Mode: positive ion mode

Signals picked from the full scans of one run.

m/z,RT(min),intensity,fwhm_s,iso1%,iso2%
482.109,0.94,1.9e2,3,-,-
124.043,0.94,1.6e2,2,-,-
145.053,0.94,1.5e2,3,-,-
739.171,0.94,1.4e2,4,-,-
837.150,0.94,1.3e2,3,32,-
238.043,0.94,1.3e2,2,-,-
337.096,0.95,1.2e2,3,-,-
465.974,0.96,1.6e2,5,-,-
130.088,0.96,1.3e2,3,-,-
277.036,0.98,1.5e2,2,-,-
118.089,0.99,1.3e2,5,-,-
318.047,1.07,1.3e2,20,-,-
118.088,1.30,2.5e2,3,-,-
277.036,1.31,1.5e2,13,-,-
130.089,1.32,1.8e2,3,-,-
150.061,1.45,1.3e2,6,-,-
309.100,1.46,6.1e2,8,-,-
974.229,1.46,1.5e2,6,46,36
308.082,1.47,2.0e3,6,-,-
179.051,1.47,3.4e2,7,-,-
310.095,1.48,3.3e2,8,-,-
482.117,1.51,1.5e2,8,24,-
333.003,1.62,2.1e2,12,-,-
334.010,1.62,1.7e2,11,-,-
318.045,1.62,1.9e2,10,-,-
280.090,1.62,1.6e2,9,-,-
118.034,1.64,3.9e2,8,8,6
130.044,1.65,1.3e2,8,-,-
228.972,1.70,1.3e2,7,-,-
326.973,1.71,1.6e2,5,21,-
211.968,1.72,1.6e2,7,-,-
141.962,1.77,1.4e2,33,11,27
270.102,1.81,1.2e2,5,-,-
332.139,1.84,5.1e2,3,18,4
470.117,1.85,1.4e2,3,-,-
307.082,1.89,6.0e2,4,28,-
613.169,1.89,3.5e2,3,31,-
484.124,1.89,2.2e2,4,22,-
308.090,1.89,1.8e2,4,-,-
165.059,1.89,1.5e2,4,-,-
182.085,1.89,2.5e2,4,14,-
132.103,1.98,2.8e2,3,12,-
147.051,2.05,1.6e2,3,-,-
132.103,2.06,3.4e2,3,-,-
158.965,2.14,1.8e2,29,-,-
113.966,2.17,1.4e2,28,-,-
180.090,2.18,1.8e2,4,-,-
316.006,2.22,2.0e2,6,-,-
1094.146,2.22,3.1e2,4,54,58
689.103,2.22,1.4e2,3,-,-
1120.182,2.23,1.4e2,4,-,-
294.103,2.24,2.1e3,4,16,7
667.162,2.24,2.0e3,4,29,21
132.044,2.24,1.8e3,4,-,-
374.063,2.24,6.3e2,4,18,14
747.119,2.24,4.8e2,4,33,26
1040.226,2.24,3.9e2,5,43,35
133.055,2.24,2.7e2,4,-,-
134.048,2.24,2.0e2,4,-,-
960.267,2.24,1.9e2,3,-,-
1041.223,2.24,1.6e2,4,85,-
132.332,2.24,1.6e2,3,-,-
691.118,2.24,1.4e2,6,-,-
1413.285,2.24,1.4e2,3,62,50
721.081,2.26,1.6e2,5,43,37
720.080,2.27,1.2e2,6,-,-
347.017,2.28,2.9e2,8,-,-
427.983,2.28,2.2e2,7,21,42
348.025,2.28,1.7e2,7,-,-
538.136,2.31,8.1e2,3,27,-
226.072,2.40,4.9e2,3,-,-
209.048,2.40,1.4e2,3,-,-
210.078,2.43,4.5e2,3,-,-
164.074,2.43,1.4e2,2,-,-
120.081,2.57,5.2e2,3,-,-
167.095,2.57,1.2e2,3,-,-
158.084,2.65,1.2e2,4,-,-
370.003,2.65,1.2e2,3,-,-
125.025,2.75,1.7e2,4,-,-
238.096,2.82,6.2e2,3,14,11
534.030,2.82,2.3e2,3,28,-
400.151,2.83,6.3e2,3,17,13
188.113,2.83,3.5e2,3,-,-
453.063,2.83,2.2e2,3,-,-
192.145,2.90,1.9e2,3,14,-
146.067,2.93,2.4e2,4,-,-
361.032,2.93,2.0e2,3,-,-
113.966,2.98,1.5e2,63,-,-
392.155,3.12,1.4e2,4,-,-
191.039,3.22,1.2e2,4,-,-
188.073,3.24,3.8e2,3,-,-
205.100,3.24,1.6e2,3,21,-
158.964,3.31,2.3e2,63,-,-
467.080,3.33,2.5e2,4,-,-
548.046,3.34,3.1e2,3,24,30
908.287,3.34,3.0e2,3,85,-
987.251,3.34,2.5e2,3,-,-
1041.171,3.34,1.6e2,2,-,-
1040.168,3.34,1.3e2,2,-,-
753.100,3.34,1.2e2,3,-,-
